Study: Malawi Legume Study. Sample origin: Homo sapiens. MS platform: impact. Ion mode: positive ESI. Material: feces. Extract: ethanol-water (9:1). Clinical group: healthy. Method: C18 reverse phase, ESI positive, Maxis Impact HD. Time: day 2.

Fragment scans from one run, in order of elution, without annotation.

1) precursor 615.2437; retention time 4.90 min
117.092/7.6
124.083/9.4
133.084/11.6
146.074/6.5
146.096/8.8
177.109/6.2
243.940/8.2
255.117/11.5
271.142/6.2
274.933/6.2
299.141/100.0
300.143/14.8
390.932/7.1
615.252/56.9

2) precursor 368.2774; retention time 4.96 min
85.026/26.7
90.049/13.2
95.066/11.8
109.099/13.9
113.103/11.1
123.997/11.1
141.092/9.4
189.166/12.2
300.918/9.7
302.084/10.1
309.209/21.9
357.430/11.8
366.149/14.6
368.275/100.0

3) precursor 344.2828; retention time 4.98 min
85.027/45.4
86.034/16.0
95.084/5.7
132.956/5.7
135.122/13.2
138.101/6.5
141.018/6.5
163.075/24.4
164.073/7.5
249.095/5.7
285.206/6.5
325.252/10.5
342.267/22.4
344.286/100.0

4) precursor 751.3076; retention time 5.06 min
89.062/8.8
197.010/6.0
212.912/5.5
241.136/6.7
299.144/18.9
396.006/5.5
411.082/5.5
413.721/7.1
436.734/6.0
436.830/7.8
437.195/100.0
438.196/16.4
439.196/6.0
708.452/7.1

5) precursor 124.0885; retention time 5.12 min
82.064/4.3
83.059/4.0
108.047/5.5
124.087/100.0

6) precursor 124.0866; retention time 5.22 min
98.653/6.2
124.087/100.0

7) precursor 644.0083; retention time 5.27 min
124.077/15.8
133.064/10.6
133.088/12.9
150.900/8.2
177.114/10.6
189.163/8.7
191.770/11.3
227.129/8.4
259.889/10.3
294.727/7.4
329.194/7.4
370.814/11.9
602.025/8.4
644.013/100.0

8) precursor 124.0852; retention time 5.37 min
95.060/4.0
102.963/4.2
121.065/4.8
124.087/100.0

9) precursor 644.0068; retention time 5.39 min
89.058/10.2
133.084/8.2
199.123/13.3
202.942/7.4
232.131/8.9
254.139/7.9
344.395/7.7
368.394/7.4
472.030/8.7
483.968/7.4
496.233/9.4
521.244/8.2
641.006/11.7
644.010/100.0

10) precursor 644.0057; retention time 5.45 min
89.063/9.5
124.081/8.4
125.062/7.8
165.091/9.2
166.093/12.4
177.106/8.4
266.026/8.1
302.143/7.5
333.219/8.4
355.157/7.8
377.205/9.8
405.144/8.6
615.350/9.2
644.015/100.0

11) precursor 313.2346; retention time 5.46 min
95.049/7.5
105.035/17.4
105.070/5.8
139.980/7.3
149.059/100.0
150.064/10.7
163.077/5.2
213.019/5.2
244.943/5.2
266.229/7.5
275.061/7.5
295.227/8.6
297.148/5.8
313.237/46.4

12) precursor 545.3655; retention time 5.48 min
89.059/8.4
118.070/7.8
162.113/12.4
175.019/7.8
188.107/10.7
190.097/11.2
293.953/7.8
338.001/8.4
363.949/11.2
423.189/9.5
467.274/7.8
494.008/7.8
524.555/8.1
545.364/100.0

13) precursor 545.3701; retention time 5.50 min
131.068/8.4
163.108/8.4
166.089/16.5
183.019/8.1
212.137/12.9
232.035/9.5
315.906/7.8
348.979/10.9
385.194/9.8
453.001/8.7
461.265/10.6
507.215/8.4
543.268/9.8
545.365/100.0

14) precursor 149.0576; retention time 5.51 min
80.948/9.9
105.036/34.8
108.055/7.3
108.960/5.3
125.977/10.3
149.061/100.0

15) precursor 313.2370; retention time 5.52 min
80.945/3.7
107.025/6.9
149.061/85.9
150.064/7.2
153.119/5.1
157.070/5.7
194.989/8.3
195.025/6.4
201.050/5.1
247.012/3.7
268.947/3.2
281.091/4.1
304.122/8.0
313.233/100.0

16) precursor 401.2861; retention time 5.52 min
133.059/9.3
167.120/7.7
183.116/8.5
228.920/7.5
247.933/8.1
271.053/9.9
318.729/6.5
356.153/10.3
367.002/8.9
376.993/11.0
383.328/9.1
399.233/9.9
399.309/12.6
401.289/100.0

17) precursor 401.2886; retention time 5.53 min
131.073/4.5
141.096/6.7
265.945/5.0
267.978/5.0
344.997/5.9
360.022/6.2
369.719/5.3
377.001/7.5
382.023/5.7
382.342/5.2
384.309/7.5
399.194/5.7
399.304/15.1
401.286/100.0

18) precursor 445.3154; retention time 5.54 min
142.017/5.3
155.093/7.0
212.048/9.1
225.088/10.0
283.285/5.3
288.151/6.7
327.256/6.3
331.949/6.5
334.070/5.8
380.334/7.2
405.032/6.7
421.014/5.6
436.328/6.7
445.318/100.0

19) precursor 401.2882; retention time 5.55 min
133.058/8.1
133.971/7.6
177.017/6.8
177.051/8.1
180.080/7.0
207.006/6.8
238.015/9.6
299.142/6.8
356.085/9.6
357.009/12.7
365.997/7.6
366.994/9.6
399.308/17.2
401.286/100.0

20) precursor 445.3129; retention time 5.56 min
79.054/3.7
117.089/5.2
141.167/4.4
165.092/6.5
362.890/4.4
380.328/4.1
401.196/4.6
414.195/4.1
418.966/4.4
428.347/3.7
433.031/4.1
437.481/5.2
443.262/7.2
445.317/100.0

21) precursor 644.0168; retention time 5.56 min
85.011/53.8
89.060/100.0
146.090/76.9
168.106/51.9
177.121/57.7
193.038/75.0
265.139/57.7
276.151/61.5
300.870/53.8
330.106/82.7
330.201/63.5
451.124/53.8
459.174/65.4
588.962/71.2

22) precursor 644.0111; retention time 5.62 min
82.017/13.5
124.078/8.5
133.083/13.5
136.921/8.5
164.920/10.7
166.086/8.5
190.959/11.8
287.159/9.9
330.163/8.5
361.741/10.1
539.285/23.7
557.287/16.9
559.283/12.7
644.010/100.0

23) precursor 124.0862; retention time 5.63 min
83.056/4.4
124.086/100.0

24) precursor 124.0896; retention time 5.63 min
79.054/3.5
83.062/2.7
107.064/2.2
113.963/2.2
124.087/100.0

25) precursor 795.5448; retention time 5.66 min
130.104/2.0
133.087/3.4
306.000/1.6
307.187/1.6
362.872/2.2
449.300/1.7
465.335/1.6
496.075/1.7
520.574/1.6
714.532/1.9
780.675/1.6
791.591/1.7
792.610/2.3
795.543/100.0

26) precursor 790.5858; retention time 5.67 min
117.091/42.2
168.037/70.4
175.136/45.2
184.070/51.9
251.197/26.7
291.214/29.6
292.843/22.2
307.110/25.9
371.876/23.0
393.935/25.9
432.884/26.7
671.016/23.7
725.985/23.7
790.587/100.0

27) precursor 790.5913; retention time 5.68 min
117.091/28.1
118.094/34.1
156.045/27.0
159.106/24.0
161.175/20.4
233.175/58.1
240.115/22.8
349.268/18.0
364.079/18.0
488.900/17.4
633.190/18.0
736.110/16.8
773.557/44.3
790.598/100.0

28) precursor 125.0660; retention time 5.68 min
84.045/57.5
84.958/100.0
102.970/79.3

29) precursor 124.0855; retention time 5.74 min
79.054/4.7
124.086/100.0

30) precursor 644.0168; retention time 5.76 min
154.931/11.4
213.980/7.9
221.140/7.0
222.878/7.2
258.151/9.8
287.149/7.4
432.290/11.2
521.258/10.1
539.249/8.1
557.294/14.0
598.303/12.9
610.010/7.7
616.324/12.0
644.010/100.0

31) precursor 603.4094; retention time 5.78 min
89.057/12.9
109.064/7.0
133.082/11.0
232.119/7.3
279.816/8.6
313.280/7.8
337.100/13.2
341.304/12.9
358.706/12.4
367.186/8.9
494.233/7.3
540.025/9.7
557.274/10.2
603.407/100.0

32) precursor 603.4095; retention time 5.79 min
133.089/11.4
173.100/11.7
177.112/12.9
259.956/8.8
270.839/9.4
341.308/12.0
364.017/10.6
472.739/11.1
539.277/10.0
557.281/18.5
573.039/10.6
582.180/9.1
601.315/10.3
603.408/100.0

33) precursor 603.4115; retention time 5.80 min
80.045/6.6
117.070/5.7
133.083/14.0
134.091/7.5
166.089/9.5
337.104/7.0
341.312/9.1
345.226/5.9
504.283/7.2
509.273/6.3
511.186/5.7
561.370/7.3
601.232/6.5
603.408/100.0

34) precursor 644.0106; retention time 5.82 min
89.060/8.0
109.027/9.0
124.083/16.1
154.936/11.8
164.921/14.8
195.958/11.1
213.968/11.8
301.850/9.8
539.268/30.9
557.276/21.9
558.275/8.8
596.942/8.5
598.310/13.8
644.013/100.0

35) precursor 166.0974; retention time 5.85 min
81.044/7.5
84.045/7.2
84.958/16.4
85.963/8.9
124.085/42.7
125.073/7.5
125.091/12.1
126.066/6.9
144.001/17.6
149.069/4.9
166.098/100.0

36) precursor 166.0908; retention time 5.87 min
84.960/23.3
97.985/10.0
123.078/7.8
124.048/6.7
124.087/100.0
124.121/5.9
125.082/10.7
125.988/13.0
143.020/9.6
148.080/6.3
149.030/7.8
161.987/10.7

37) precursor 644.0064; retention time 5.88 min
124.080/12.7
177.114/9.5
213.970/10.8
220.047/10.1
356.004/12.7
514.902/9.5
539.277/18.4
557.216/10.1
557.288/25.0
563.351/13.3
564.317/13.0
593.292/10.1
610.584/10.4
644.011/100.0

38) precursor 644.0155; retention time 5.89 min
96.924/7.3
102.065/9.8
190.958/7.3
195.956/10.1
222.864/7.3
249.957/9.2
281.049/10.3
485.273/7.6
539.277/21.2
541.271/7.6
557.289/10.1
558.285/7.3
564.240/7.1
644.007/100.0

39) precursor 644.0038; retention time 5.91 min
144.078/9.4
177.114/12.1
199.115/8.8
213.972/13.5
221.132/8.5
265.141/9.4
308.905/9.1
317.071/7.7
526.241/14.9
557.284/10.2
598.324/8.3
602.021/8.0
605.369/9.1
644.013/100.0

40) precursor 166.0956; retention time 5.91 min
81.043/10.0
84.959/33.5
120.080/7.1
124.053/7.9
124.086/100.0
125.105/6.2
143.976/8.5
148.087/5.0
149.074/5.6
166.096/56.5

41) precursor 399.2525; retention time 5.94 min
85.027/47.6
85.102/11.9
95.082/13.2
170.896/16.7
199.075/50.2
228.927/11.9
299.160/100.0
301.160/13.2
311.006/12.8
332.953/13.2
362.226/17.6
381.948/13.7
397.291/53.7
399.255/86.3

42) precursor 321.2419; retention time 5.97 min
111.116/8.0
151.114/8.0
156.984/7.7
170.111/6.4
223.234/9.6
263.106/9.6
279.144/5.8
280.119/9.3
281.254/6.4
300.144/5.8
303.152/7.4
319.167/34.3
321.238/100.0

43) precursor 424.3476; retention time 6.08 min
85.028/75.6
86.029/45.1
109.106/39.0
152.996/41.5
155.149/45.1
180.994/100.0
187.150/36.6
225.069/29.3
293.122/35.4
334.039/30.5
364.205/31.7
409.144/36.6
422.321/87.8
422.387/34.1

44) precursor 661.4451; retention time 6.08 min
90.064/5.5
133.077/6.7
147.104/7.5
177.023/6.4
229.152/5.3
268.268/5.5
347.160/5.3
429.881/7.1
459.247/10.2
595.346/6.7
619.413/5.8
620.398/6.0
628.401/5.8
661.451/100.0

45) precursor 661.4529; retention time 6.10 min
102.067/11.1
255.115/10.1
270.086/9.4
279.830/16.7
295.135/10.1
297.940/11.8
304.087/11.8
337.220/9.7
421.919/12.8
496.226/11.8
515.818/11.5
640.994/9.4
654.006/9.4
661.455/100.0

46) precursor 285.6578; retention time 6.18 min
75.053/49.1
155.056/65.5
157.097/49.1
184.073/100.0
192.976/63.6
209.115/58.2
211.141/45.5
239.084/49.1
245.120/81.8
258.032/43.6
267.274/94.5
267.823/60.0
267.983/49.1
277.162/94.5

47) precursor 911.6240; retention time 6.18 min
104.105/7.4
184.080/5.6
371.893/5.5
459.245/10.4
477.278/5.5
518.320/10.8
519.324/6.9
591.671/5.3
610.321/5.1
730.355/4.8
784.217/5.1
862.461/4.8
907.621/4.8
911.632/100.0

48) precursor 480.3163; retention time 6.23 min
104.108/10.4
215.912/11.5
216.060/18.1
308.295/14.6
311.260/18.1
335.039/10.4
337.104/27.8
339.289/100.0
345.239/10.4
373.006/13.9
419.256/19.8
439.203/12.2
462.326/15.3
472.202/11.1

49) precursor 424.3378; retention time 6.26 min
85.027/29.4
86.029/3.3
133.100/6.1
144.102/13.7
155.108/3.3
164.934/4.3
172.108/4.5
180.991/9.4
183.140/3.4
195.176/4.5
239.120/4.8
403.019/4.5
405.228/3.4
424.341/100.0

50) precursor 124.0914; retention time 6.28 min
83.059/100.0
97.931/80.5

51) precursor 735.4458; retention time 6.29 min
172.037/6.3
177.119/8.2
184.075/6.9
459.247/8.9
510.179/6.3
570.253/6.3
689.446/16.5
718.266/6.3
721.743/6.3
731.502/6.3
732.481/9.7
733.531/6.7
733.660/6.5
735.448/100.0

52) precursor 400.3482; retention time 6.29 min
85.027/41.8
135.977/6.6
184.073/7.6
201.142/8.6
229.948/8.1
248.916/9.4
283.252/6.6
296.297/10.1
336.991/6.6
343.262/7.1
364.322/7.1
378.319/12.2
398.331/35.7
400.345/100.0

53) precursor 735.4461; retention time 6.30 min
87.033/6.5
144.079/7.7
229.955/6.5
328.945/6.5
450.316/7.4
473.270/8.8
518.329/6.8
630.239/8.8
665.255/6.8
673.201/7.2
689.446/13.3
690.429/7.4
733.569/7.0
735.442/100.0

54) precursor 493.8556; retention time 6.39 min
81.071/1.5
86.097/4.9
89.062/1.4
100.074/2.8
104.107/31.6
117.087/2.9
124.999/13.3
184.073/100.0
218.995/2.2
255.997/1.6
258.113/2.7
313.278/5.1
478.330/5.3
487.726/1.6

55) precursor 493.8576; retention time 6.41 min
81.070/1.9
86.095/3.7
104.107/42.4
105.110/2.9
117.091/3.6
124.998/8.8
184.074/100.0
185.083/2.3
199.037/4.5
258.113/2.6
313.277/6.9
419.269/2.3
476.145/2.5
478.328/4.6

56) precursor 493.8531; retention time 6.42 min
86.095/3.4
99.985/2.1
100.076/2.7
104.107/30.6
117.091/2.4
125.001/6.0
155.014/2.3
166.075/2.2
184.074/100.0
185.081/3.6
186.128/2.7
188.105/3.2
347.151/2.2
478.324/7.7

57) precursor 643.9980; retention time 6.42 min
123.080/54.0
166.080/60.0
177.112/48.0
306.791/48.0
310.118/64.0
325.979/46.0
336.677/56.0
365.419/100.0
538.209/48.0
585.542/68.0
616.017/64.0
623.861/52.0
626.678/72.0
640.416/56.0

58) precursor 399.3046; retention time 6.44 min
85.028/87.0
139.071/10.9
148.080/10.9
211.216/13.8
239.240/14.6
299.155/14.2
312.857/14.6
316.257/13.8
337.110/11.7
341.259/24.7
342.277/11.3
356.151/12.5
380.209/14.6
399.309/100.0

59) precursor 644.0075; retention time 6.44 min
91.075/10.9
109.025/11.5
131.069/8.3
133.086/16.0
175.101/11.5
218.893/8.9
286.989/9.6
441.451/9.3
560.811/8.6
588.031/10.2
594.986/8.9
613.332/10.2
640.986/8.9
644.015/100.0

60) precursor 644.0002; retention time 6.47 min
109.101/7.3
124.079/14.7
140.065/9.0
163.001/7.1
173.017/13.0
221.131/6.8
265.147/9.0
355.092/9.0
374.092/8.2
531.874/7.3
538.784/8.5
572.557/7.3
616.976/7.1
644.010/100.0

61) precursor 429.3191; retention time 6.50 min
85.030/18.7
129.053/5.9
136.119/5.7
138.978/5.1
201.071/5.3
236.947/6.3
323.970/6.1
374.185/5.7
388.990/5.3
397.349/5.9
426.342/6.1
427.331/9.8
427.366/20.3
429.319/100.0

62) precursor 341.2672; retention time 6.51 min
107.086/6.9
111.118/8.1
121.062/7.2
127.043/6.9
152.989/6.1
163.150/6.7
164.929/7.5
233.185/6.4
240.197/6.1
249.099/7.2
273.078/6.4
284.280/8.1
307.071/6.9
341.265/100.0

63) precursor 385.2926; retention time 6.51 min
101.071/6.5
141.082/9.8
164.073/8.3
178.160/7.4
197.076/8.3
238.975/8.0
308.149/7.7
318.323/8.3
329.187/10.2
333.244/6.8
350.157/7.4
355.231/7.7
383.278/15.7
385.295/100.0

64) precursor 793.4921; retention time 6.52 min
133.068/5.7
203.131/6.8
260.130/5.5
275.096/6.9
343.220/7.3
383.191/5.7
505.300/7.1
507.258/6.4
538.497/5.5
747.504/8.0
748.491/6.4
790.868/9.3
791.588/7.1
793.494/100.0

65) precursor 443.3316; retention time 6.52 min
123.044/4.9
142.948/4.6
165.093/12.4
166.108/6.8
223.085/5.1
245.152/6.0
247.197/4.6
274.035/6.8
294.961/4.3
295.218/5.1
303.235/7.5
344.971/4.8
385.242/4.6
443.333/100.0

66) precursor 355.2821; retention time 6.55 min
75.025/5.5
123.044/4.8
151.148/4.6
158.097/4.0
162.978/4.8
176.973/5.1
184.073/4.0
262.015/5.7
275.072/5.5
301.219/5.1
331.240/4.0
331.309/4.4
332.301/4.4
355.283/100.0

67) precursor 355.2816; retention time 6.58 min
117.076/5.7
139.077/5.0
183.117/5.0
218.916/5.0
221.123/4.4
226.069/5.6
231.061/5.2
247.003/7.2
249.977/7.6
252.898/4.6
261.231/5.2
299.141/5.2
350.322/4.4
355.281/100.0

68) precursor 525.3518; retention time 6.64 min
99.077/6.6
104.108/10.9
150.979/7.2
184.075/14.9
201.093/6.6
265.092/7.0
341.298/7.5
422.278/6.8
487.770/6.6
509.411/14.7
522.355/31.7
522.392/7.7
523.361/7.9
525.351/100.0

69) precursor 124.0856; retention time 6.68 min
83.059/8.2
84.043/2.4
88.995/2.7
107.058/2.9
124.087/100.0

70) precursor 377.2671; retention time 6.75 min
89.062/3.8
111.083/2.6
133.086/8.8
149.063/2.9
177.111/6.0
195.117/14.4
232.129/2.9
312.189/4.4
319.279/2.7
321.172/3.5
337.188/5.8
340.013/4.4
375.308/4.3
377.264/100.0

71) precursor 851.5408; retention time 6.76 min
140.067/7.4
428.270/10.5
484.836/8.9
502.888/10.8
552.054/8.3
761.510/8.6
762.183/9.9
805.357/10.8
805.533/22.2
847.605/8.3
848.586/10.8
848.700/9.3
849.377/8.3
851.534/100.0

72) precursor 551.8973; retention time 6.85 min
117.092/61.7
118.096/55.0
175.134/100.0
186.115/48.3
215.146/78.3
251.128/46.7
328.215/51.7
331.737/46.7
332.227/55.0
365.044/48.3
395.291/50.0
495.313/50.0
519.264/60.0
543.883/55.0

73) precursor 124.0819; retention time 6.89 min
84.045/100.0
113.943/94.1

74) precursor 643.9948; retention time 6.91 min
124.938/65.8
133.081/82.9
177.061/80.5
183.218/73.2
200.954/90.2
281.847/87.8
322.041/68.3
329.396/68.3
361.165/70.7
424.047/82.9
487.266/78.1
582.383/68.3
642.372/90.2
642.445/100.0

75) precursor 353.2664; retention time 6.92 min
97.064/7.3
107.083/8.4
109.097/10.2
145.108/7.6
149.064/9.2
230.136/7.6
268.006/9.4
311.295/8.4
313.294/9.2
314.901/9.4
331.303/18.6
333.305/8.9
351.188/11.5
353.266/100.0

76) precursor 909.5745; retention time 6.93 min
212.134/7.7
244.096/8.9
311.925/8.6
317.196/9.8
474.004/8.0
482.938/8.3
509.143/10.8
518.332/10.2
584.146/8.0
863.565/14.5
905.615/11.7
906.460/8.6
906.632/9.5
909.574/100.0

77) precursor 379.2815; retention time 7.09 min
146.101/10.0
153.157/7.6
155.111/8.3
196.053/8.0
203.101/10.0
204.084/8.6
217.062/9.0
237.188/13.3
297.100/10.6
320.156/7.3
359.297/9.0
377.232/11.3
377.265/7.6
379.281/100.0

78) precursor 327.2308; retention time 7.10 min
97.106/7.5
98.974/4.9
123.117/4.7
135.075/3.3
168.039/4.1
191.066/4.7
199.097/4.3
203.177/3.5
207.132/3.3
209.105/3.3
320.366/3.3
325.265/4.3
327.234/100.0

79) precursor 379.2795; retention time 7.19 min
107.972/7.0
184.077/4.3
191.178/3.5
208.104/6.5
213.983/4.1
247.976/4.1
249.925/3.7
283.110/4.1
287.194/3.9
293.059/3.5
363.307/4.3
377.146/4.4
377.299/10.6
379.284/100.0

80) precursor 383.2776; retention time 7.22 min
107.084/6.2
170.034/7.4
229.177/6.5
241.096/7.1
293.122/6.5
314.119/6.8
354.346/8.0
354.932/8.3
355.218/7.4
368.354/8.6
381.122/15.1
381.194/14.2
381.330/8.3
383.283/100.0

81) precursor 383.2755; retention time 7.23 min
120.992/5.8
121.094/6.3
133.087/11.1
175.122/9.2
205.194/7.1
208.112/6.1
242.850/9.8
297.183/6.1
315.179/9.5
321.126/7.1
361.033/8.7
367.345/6.6
381.341/7.4
383.277/100.0

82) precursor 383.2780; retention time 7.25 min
84.081/8.5
87.044/7.6
95.083/7.9
101.058/9.9
109.065/5.1
124.998/10.8
145.039/5.7
209.077/6.5
275.201/9.6
299.130/5.1
322.253/5.9
367.349/6.5
381.343/6.5
383.277/100.0

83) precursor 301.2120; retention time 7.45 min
83.083/5.7
89.058/10.6
90.061/5.7
99.082/7.1
114.095/5.7
156.195/7.3
177.158/9.2
240.238/9.9
247.137/7.1
257.256/8.0
258.250/31.9
276.259/8.7
282.243/9.4
301.215/100.0

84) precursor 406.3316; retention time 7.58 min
109.102/9.0
127.104/5.3
140.064/6.3
209.123/4.7
220.170/4.9
241.110/4.9
253.160/5.9
291.226/4.7
323.190/4.5
330.152/5.1
339.220/8.3
360.322/26.9
361.013/5.3
406.327/100.0

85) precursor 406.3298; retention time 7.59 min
184.075/7.7
193.087/6.8
279.140/6.5
295.132/9.9
337.103/4.9
339.221/16.4
351.119/7.4
360.320/23.5
361.311/5.9
368.395/9.6
371.195/5.9
385.270/6.8
404.216/12.7
406.330/100.0

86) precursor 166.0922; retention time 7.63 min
81.042/7.6
83.060/5.6
84.042/3.9
109.080/5.1
123.093/8.6
124.087/100.0
124.112/5.9
125.079/5.1
125.094/9.3
148.089/12.5
150.067/5.1

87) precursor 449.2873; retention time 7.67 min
90.976/47.0
95.087/9.6
123.119/9.0
233.058/8.5
264.029/9.3
275.086/8.7
278.271/11.0
279.260/9.0
327.159/10.1
381.298/100.0
382.307/12.4
391.144/11.3
446.357/8.2
447.289/18.6

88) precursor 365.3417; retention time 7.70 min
80.947/42.2
109.105/88.9
137.068/88.9
149.024/100.0
167.031/55.6
170.967/44.5
176.989/42.2
179.052/48.9
222.108/55.6
226.961/100.0
243.147/48.9
251.061/62.2
347.323/46.7
363.216/73.3

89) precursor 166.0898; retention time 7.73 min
84.043/12.4
102.971/11.3
122.061/7.3
124.050/6.2
124.087/100.0
125.081/19.9
126.103/6.2
140.124/11.6
148.086/23.6
150.070/7.0

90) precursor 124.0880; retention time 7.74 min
83.059/2.4
101.949/1.3
107.056/0.7
115.964/1.0
116.969/0.7
124.087/100.0

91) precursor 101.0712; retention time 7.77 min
83.086/7.4
101.071/100.0
